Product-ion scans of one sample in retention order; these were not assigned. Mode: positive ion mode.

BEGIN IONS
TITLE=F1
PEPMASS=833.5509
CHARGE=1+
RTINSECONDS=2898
219.106 65
486.247 36
524.361 34
542.345 65
592.347 40
648.316 141
685.695 23
686.455 171
704.382 999
705.267 36
741.659 17
742.491 90
760.453 178
798.685 25
END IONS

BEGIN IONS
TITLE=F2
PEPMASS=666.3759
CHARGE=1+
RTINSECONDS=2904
213.166 10
215.145 28
223.054 34
243.176 12
271.208 69
279.117 87
335.180 108
433.159 49
453.127 69
509.190 380
565.254 159
621.317 999
END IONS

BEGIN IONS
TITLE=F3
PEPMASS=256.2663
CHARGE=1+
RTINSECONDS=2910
88.119 999
97.127 463
125.163 393
134.124 214
144.067 349
172.122 314
184.196 682
196.098 304
200.001 493
201.234 527
214.153 300
228.261 507
238.236 622
239.166 941
END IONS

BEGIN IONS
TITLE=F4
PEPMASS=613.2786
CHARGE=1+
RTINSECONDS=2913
239.229 350
311.347 45
340.068 200
356.208 45
357.147 64
358.159 31
441.468 22
500.365 46
501.395 72
555.426 72
556.373 589
557.374 768
594.788 88
596.219 999
END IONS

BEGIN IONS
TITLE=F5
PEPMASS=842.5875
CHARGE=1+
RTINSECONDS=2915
572.074 234
585.651 436
599.805 464
624.414 262
664.554 278
757.563 243
785.456 273
786.557 279
787.389 286
807.759 504
810.618 283
824.172 483
824.772 999
825.527 271
END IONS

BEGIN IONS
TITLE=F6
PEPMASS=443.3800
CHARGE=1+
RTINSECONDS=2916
95.086 38
107.138 23
109.103 34
120.880 25
123.119 26
140.951 26
206.980 23
311.088 50
335.299 30
355.186 24
367.147 42
387.119 999
388.122 207
401.087 21
END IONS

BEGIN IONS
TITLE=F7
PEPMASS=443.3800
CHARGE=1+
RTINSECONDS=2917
299.309 33
302.325 35
313.230 50
314.257 141
335.383 266
353.381 50
371.374 134
385.422 35
387.221 486
388.161 75
398.418 37
407.378 54
425.414 999
426.420 189
END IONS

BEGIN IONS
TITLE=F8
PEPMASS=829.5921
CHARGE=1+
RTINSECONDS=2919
203.208 88
219.110 999
502.363 39
546.705 46
559.761 39
573.639 88
766.616 45
769.406 36
770.609 51
773.533 40
797.480 39
811.556 137
812.558 106
816.510 41
END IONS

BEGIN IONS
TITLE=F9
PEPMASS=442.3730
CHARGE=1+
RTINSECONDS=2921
257.099 115
278.250 54
298.264 21
309.385 25
313.056 582
313.895 36
323.269 41
369.213 628
387.135 482
396.401 21
397.364 55
407.490 41
424.508 999
425.454 153
END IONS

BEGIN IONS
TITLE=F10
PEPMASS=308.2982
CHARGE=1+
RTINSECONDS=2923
127.986 22
137.182 34
141.180 23
177.163 32
178.145 35
199.022 21
217.164 20
221.280 29
247.719 48
273.183 211
289.341 24
290.358 353
291.350 999
292.342 19
END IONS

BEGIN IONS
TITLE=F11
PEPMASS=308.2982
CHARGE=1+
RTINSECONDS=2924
84.995 60
112.139 81
123.068 66
168.070 57
224.252 67
238.147 70
249.290 70
250.185 122
254.301 129
262.206 75
273.303 301
289.327 185
290.308 616
291.177 999
END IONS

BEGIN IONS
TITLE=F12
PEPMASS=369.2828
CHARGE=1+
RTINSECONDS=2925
147.190 68
177.181 68
233.295 108
243.225 106
257.219 131
281.321 167
297.341 184
299.364 96
309.365 92
313.116 219
327.257 169
333.296 91
351.374 999
352.295 91
END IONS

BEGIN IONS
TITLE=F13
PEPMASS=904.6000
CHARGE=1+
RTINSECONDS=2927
345.857 139
603.587 300
604.730 620
605.618 999
618.456 108
621.516 120
622.518 175
635.363 121
661.696 124
771.782 179
846.688 97
883.227 107
886.712 148
887.794 793
END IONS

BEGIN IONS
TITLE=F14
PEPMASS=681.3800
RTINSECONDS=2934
195.036 75
299.268 43
383.465 31
434.272 57
551.353 33
620.840 75
621.566 158
622.449 999
627.209 38
628.352 29
645.650 39
646.379 41
649.269 34
663.578 135
END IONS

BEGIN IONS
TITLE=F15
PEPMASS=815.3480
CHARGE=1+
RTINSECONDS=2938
91.989 10
116.969 295
134.980 11
184.075 232
185.079 30
195.038 999
195.066 10
219.176 33
275.332 11
378.208 20
608.910 10
715.013 12
END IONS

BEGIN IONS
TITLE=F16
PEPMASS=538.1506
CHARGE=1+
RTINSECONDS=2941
253.316 154
281.260 999
282.331 395
283.234 110
292.177 308
299.278 383
465.555 377
466.539 124
482.246 213
493.488 103
505.120 197
519.576 386
520.531 385
521.249 870
END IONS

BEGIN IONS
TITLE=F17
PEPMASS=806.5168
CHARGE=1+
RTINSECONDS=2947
152.008 59
184.075 106
195.039 8
219.177 48
241.159 43
370.178 217
588.347 156
806.516 999
END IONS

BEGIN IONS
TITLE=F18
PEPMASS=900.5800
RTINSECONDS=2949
553.980 61
565.308 97
601.652 999
602.546 88
603.573 273
621.432 102
715.438 84
752.730 66
785.336 66
844.369 115
865.789 68
883.848 641
884.683 62
900.591 181
END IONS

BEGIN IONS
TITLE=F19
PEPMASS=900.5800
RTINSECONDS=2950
587.662 76
601.566 825
602.640 254
603.637 737
621.259 133
622.387 160
623.387 201
676.358 115
682.527 207
840.599 85
844.345 146
866.065 112
882.679 251
883.805 999
END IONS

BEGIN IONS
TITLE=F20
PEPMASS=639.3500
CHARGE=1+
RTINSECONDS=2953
116.010 43
260.263 47
263.001 44
331.132 135
387.197 108
394.097 67
404.462 57
433.158 222
453.106 64
503.885 51
526.193 97
527.192 210
582.253 184
583.255 999
END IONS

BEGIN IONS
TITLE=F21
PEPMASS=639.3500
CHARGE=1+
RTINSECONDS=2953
331.204 11
342.006 10
387.310 23
433.222 100
527.317 21
582.322 94
583.334 392
584.363 15
622.356 999
623.311 10
END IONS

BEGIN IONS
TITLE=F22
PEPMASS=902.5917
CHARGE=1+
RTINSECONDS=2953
529.683 54
553.137 55
575.344 40
577.817 45
601.506 63
603.658 999
605.656 51
621.451 343
659.838 36
811.623 41
816.888 39
870.530 36
884.780 107
885.824 359
END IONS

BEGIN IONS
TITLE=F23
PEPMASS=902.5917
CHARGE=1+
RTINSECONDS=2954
453.279 41
518.506 54
601.636 116
603.650 999
604.640 42
605.514 42
621.385 188
639.784 39
642.352 32
774.712 36
857.654 66
884.524 101
885.929 353
902.587 189
END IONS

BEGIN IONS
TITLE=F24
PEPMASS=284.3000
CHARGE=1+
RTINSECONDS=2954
102.137 55
116.157 26
136.177 44
158.188 36
164.205 56
178.221 31
212.265 26
223.275 32
247.314 88
248.282 313
249.256 601
266.271 453
267.272 999
268.048 35
END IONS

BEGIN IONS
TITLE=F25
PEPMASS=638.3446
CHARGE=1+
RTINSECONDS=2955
196.247 33
216.971 35
218.813 31
393.090 97
394.097 60
402.811 34
499.494 34
509.180 43
510.166 40
525.188 103
526.188 320
565.247 77
581.246 135
582.252 999
END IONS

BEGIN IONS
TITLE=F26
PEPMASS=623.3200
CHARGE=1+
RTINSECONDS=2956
147.118 40
148.122 22
189.166 14
239.050 12
245.000 30
295.112 15
296.116 17
321.032 13
377.095 24
378.099 27
433.159 143
434.162 264
435.165 103
623.324 999
END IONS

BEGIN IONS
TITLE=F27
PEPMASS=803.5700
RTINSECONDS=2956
203.140 105
204.221 42
219.174 999
220.170 943
221.246 214
505.312 36
561.423 45
562.427 31
618.455 24
729.645 61
730.572 109
784.692 36
785.857 143
786.700 442
END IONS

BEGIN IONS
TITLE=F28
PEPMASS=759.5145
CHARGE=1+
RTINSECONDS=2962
125.000 16
143.016 13
177.128 16
184.075 999
185.079 121
219.176 64
314.309 826
325.324 58
359.038 12
425.097 12
476.035 28
508.020 15
569.650 11
647.279 16
END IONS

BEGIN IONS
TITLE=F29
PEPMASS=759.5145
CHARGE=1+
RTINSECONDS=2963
177.135 76
184.025 195
184.893 28
203.219 50
219.127 999
314.334 139
325.374 56
518.221 28
685.943 33
686.546 138
703.458 45
740.868 33
741.863 164
742.582 372
END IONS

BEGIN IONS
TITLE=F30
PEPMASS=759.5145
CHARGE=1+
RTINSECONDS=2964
177.032 65
183.989 170
185.092 31
203.129 54
219.104 999
314.255 131
325.353 44
508.088 26
518.304 27
685.807 34
686.423 107
740.768 26
741.850 110
742.590 384
END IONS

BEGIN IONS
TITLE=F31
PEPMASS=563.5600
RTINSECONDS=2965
265.309 110
281.219 53
282.246 999
307.331 77
413.447 68
473.457 51
475.100 80
491.425 219
506.348 49
507.199 262
527.655 49
528.470 46
545.420 336
546.662 154
END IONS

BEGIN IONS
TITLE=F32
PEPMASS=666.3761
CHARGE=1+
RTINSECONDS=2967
159.082 12
193.043 12
213.165 15
215.145 39
223.054 50
243.178 12
271.208 73
279.117 108
335.180 109
433.159 81
453.128 93
509.190 450
565.254 123
621.317 999
END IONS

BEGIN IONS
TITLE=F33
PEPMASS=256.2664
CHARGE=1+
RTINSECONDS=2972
88.102 990
143.117 125
169.200 113
172.128 195
180.014 362
186.220 226
200.238 198
202.213 191
205.081 118
212.272 373
220.182 156
227.794 323
238.157 999
END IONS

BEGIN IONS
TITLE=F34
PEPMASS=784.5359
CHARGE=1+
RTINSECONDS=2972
184.075 999
233.121 275
291.219 169
360.742 211
385.416 171
407.402 165
423.863 221
503.234 174
539.781 183
566.431 230
614.751 168
729.530 620
749.694 170
767.670 308
END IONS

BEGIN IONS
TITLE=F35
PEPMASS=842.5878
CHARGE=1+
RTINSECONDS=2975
405.196 185
406.220 330
585.762 426
587.613 150
613.162 280
623.516 494
624.383 999
782.633 236
783.740 349
786.624 153
787.480 169
823.474 194
824.645 500
825.706 167
END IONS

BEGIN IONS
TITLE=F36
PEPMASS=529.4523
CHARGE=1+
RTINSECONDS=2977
278.237 48
289.274 47
291.222 70
397.252 61
417.352 40
428.448 96
439.522 47
457.453 94
466.485 81
473.464 99
483.444 39
484.543 205
511.482 999
512.514 234
END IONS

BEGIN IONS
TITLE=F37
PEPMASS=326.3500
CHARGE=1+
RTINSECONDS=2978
69.088 14
109.097 16
123.128 16
239.207 63
240.288 135
251.247 21
254.282 32
257.296 23
258.312 45
270.281 59
271.251 106
272.274 216
284.228 17
326.353 999
END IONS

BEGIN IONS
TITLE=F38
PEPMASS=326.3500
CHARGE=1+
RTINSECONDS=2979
153.137 116
234.291 223
235.217 91
236.253 104
238.278 93
239.210 434
252.221 100
253.318 235
254.269 565
258.274 613
271.285 999
284.332 212
308.323 680
309.255 341
END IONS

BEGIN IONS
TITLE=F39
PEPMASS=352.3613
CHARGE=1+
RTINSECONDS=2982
125.083 204
149.137 172
156.166 221
170.126 428
191.166 152
212.186 995
226.215 680
247.254 999
265.277 619
268.333 724
282.351 668
316.382 133
317.354 797
334.401 747
END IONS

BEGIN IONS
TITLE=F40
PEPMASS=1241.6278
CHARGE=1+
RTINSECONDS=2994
416.745 150
509.404 157
558.449 90
582.705 62
621.450 999
773.642 84
791.989 118
855.745 103
935.968 63
952.770 58
974.820 54
1063.147 67
1113.112 113
1181.906 59
END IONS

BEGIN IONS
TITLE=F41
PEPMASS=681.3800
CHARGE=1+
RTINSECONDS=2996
352.088 40
527.868 26
566.984 23
583.444 25
621.380 177
622.403 999
623.397 118
625.364 60
626.885 31
636.651 38
644.740 29
646.331 26
663.518 49
664.590 49
END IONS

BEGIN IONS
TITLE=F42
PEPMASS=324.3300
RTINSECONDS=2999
114.123 49
149.164 39
151.098 33
170.213 50
184.186 38
211.077 32
240.305 41
251.767 59
253.318 118
265.273 70
271.312 999
275.222 58
278.323 57
287.350 69
END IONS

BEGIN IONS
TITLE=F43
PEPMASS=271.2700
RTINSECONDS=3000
85.114 370
89.108 724
103.062 999
117.102 541
131.046 305
145.060 311
159.098 537
163.110 312
173.122 594
187.181 758
201.155 876
215.151 894
229.203 300
251.255 319
END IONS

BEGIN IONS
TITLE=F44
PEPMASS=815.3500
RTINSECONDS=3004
194.979 999
219.157 824
552.335 132
556.304 628
574.213 126
580.383 76
612.365 396
630.442 109
668.515 95
770.623 365
780.607 362
796.710 67
797.809 144
798.659 196
END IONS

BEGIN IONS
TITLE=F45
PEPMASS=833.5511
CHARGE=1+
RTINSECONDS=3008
107.050 581
147.082 21
163.114 999
184.075 69
213.093 138
219.177 789
334.180 19
380.186 111
440.222 27
486.229 284
498.229 215
546.266 60
554.293 16
592.272 223
END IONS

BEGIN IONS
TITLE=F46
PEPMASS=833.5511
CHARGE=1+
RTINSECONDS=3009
219.171 23
486.224 24
498.282 14
590.756 24
592.301 999
593.257 15
648.277 843
649.203 34
703.118 27
704.380 279
705.283 13
770.625 11
777.595 24
END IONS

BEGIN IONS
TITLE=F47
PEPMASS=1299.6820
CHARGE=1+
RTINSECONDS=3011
621.601 734
639.470 498
789.528 999
871.330 499
912.550 653
929.305 646
992.632 589
1066.992 459
1075.497 577
1080.890 526
1187.080 550
1201.914 604
1224.975 521
1282.049 545
END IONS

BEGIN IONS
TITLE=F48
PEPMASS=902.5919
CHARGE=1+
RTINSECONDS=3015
310.973 25
575.531 28
589.845 68
601.553 54
602.534 29
603.637 999
621.408 178
629.539 31
630.805 23
631.822 78
734.559 33
762.237 29
884.340 37
885.839 167
END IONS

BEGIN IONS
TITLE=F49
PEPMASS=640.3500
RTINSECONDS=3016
378.015 11
387.336 38
388.357 25
433.192 109
434.183 117
449.485 16
568.458 13
577.716 27
582.378 30
583.330 175
584.350 412
622.465 60
623.415 999
624.352 13
END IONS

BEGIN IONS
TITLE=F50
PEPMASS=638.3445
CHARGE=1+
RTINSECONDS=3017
171.871 49
258.915 40
393.092 72
394.096 61
454.105 63
459.556 42
470.120 51
522.903 44
525.186 83
526.192 290
550.723 40
581.244 118
582.252 999
595.835 44
END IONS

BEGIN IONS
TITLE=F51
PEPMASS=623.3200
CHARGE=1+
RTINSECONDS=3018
147.118 37
148.122 17
189.166 18
245.000 27
295.112 13
296.116 15
377.096 26
378.098 30
433.159 149
434.162 262
435.165 95
510.188 11
566.258 10
623.324 999
END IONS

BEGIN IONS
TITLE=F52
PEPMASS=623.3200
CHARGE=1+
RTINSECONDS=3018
352.285 73
377.140 109
378.110 115
417.208 194
423.382 97
433.202 643
434.205 999
435.189 226
454.188 80
509.286 68
510.249 221
511.240 137
566.314 307
567.310 386
END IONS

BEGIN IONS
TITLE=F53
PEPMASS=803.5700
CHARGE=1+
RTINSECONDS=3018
115.077 164
117.092 281
132.895 56
157.125 70
175.134 133
219.176 999
220.180 656
221.183 199
227.089 50
233.176 134
267.258 45
510.168 68
540.631 52
646.311 52
END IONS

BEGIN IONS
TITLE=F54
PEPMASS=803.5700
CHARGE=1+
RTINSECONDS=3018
203.211 62
204.176 41
219.169 999
220.162 724
221.157 217
561.275 25
562.439 41
618.334 35
728.774 26
729.633 60
730.531 140
784.559 27
785.884 132
786.587 351
END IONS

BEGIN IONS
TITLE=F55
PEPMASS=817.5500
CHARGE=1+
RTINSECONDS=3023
107.051 121
116.969 109
163.113 130
184.075 349
195.038 389
196.043 93
217.161 57
219.177 999
220.180 184
233.156 62
234.158 49
235.174 87
260.077 43
509.174 48
END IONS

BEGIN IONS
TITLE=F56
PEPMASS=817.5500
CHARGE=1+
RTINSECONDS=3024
194.976 154
203.171 75
219.126 999
220.127 593
221.123 159
553.449 70
576.341 279
632.378 197
688.330 397
744.487 220
772.598 507
782.591 81
799.618 171
800.521 451
END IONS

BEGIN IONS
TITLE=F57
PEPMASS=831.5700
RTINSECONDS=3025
175.113 33
184.075 186
219.177 809
220.180 26
227.215 41
231.177 999
325.220 33
325.325 541
331.137 56
337.219 38
387.200 29
460.155 221
516.219 71
572.285 31
END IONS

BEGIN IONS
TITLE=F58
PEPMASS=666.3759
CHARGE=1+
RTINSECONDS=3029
213.166 12
215.145 28
223.054 28
243.177 11
271.209 72
279.117 94
335.180 107
433.159 47
453.129 62
509.190 393
565.254 161
621.317 999
END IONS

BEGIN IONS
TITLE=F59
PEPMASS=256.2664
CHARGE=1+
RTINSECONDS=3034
97.123 222
100.128 362
114.110 190
116.110 539
124.111 252
182.041 167
186.108 272
196.192 434
197.087 155
200.152 273
201.221 156
214.067 414
219.225 169
238.248 999
END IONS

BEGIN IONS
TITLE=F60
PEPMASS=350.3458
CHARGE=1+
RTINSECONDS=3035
135.143 49
149.186 62
163.092 58
212.221 53
226.255 116
240.269 78
247.277 206
254.282 55
263.286 67
266.312 94
294.307 86
315.325 382
332.316 77
333.343 999
END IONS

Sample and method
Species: Mus musculus
Mass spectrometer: LTQ Orbitrap Velos
Preparation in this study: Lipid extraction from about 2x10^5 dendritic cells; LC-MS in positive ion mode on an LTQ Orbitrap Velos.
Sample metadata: treatment: mock inoculum; material: dendritic cells; method: lipidomics, positive mode, LTQ Orbitrap Velos; time: 4 h
Dataset: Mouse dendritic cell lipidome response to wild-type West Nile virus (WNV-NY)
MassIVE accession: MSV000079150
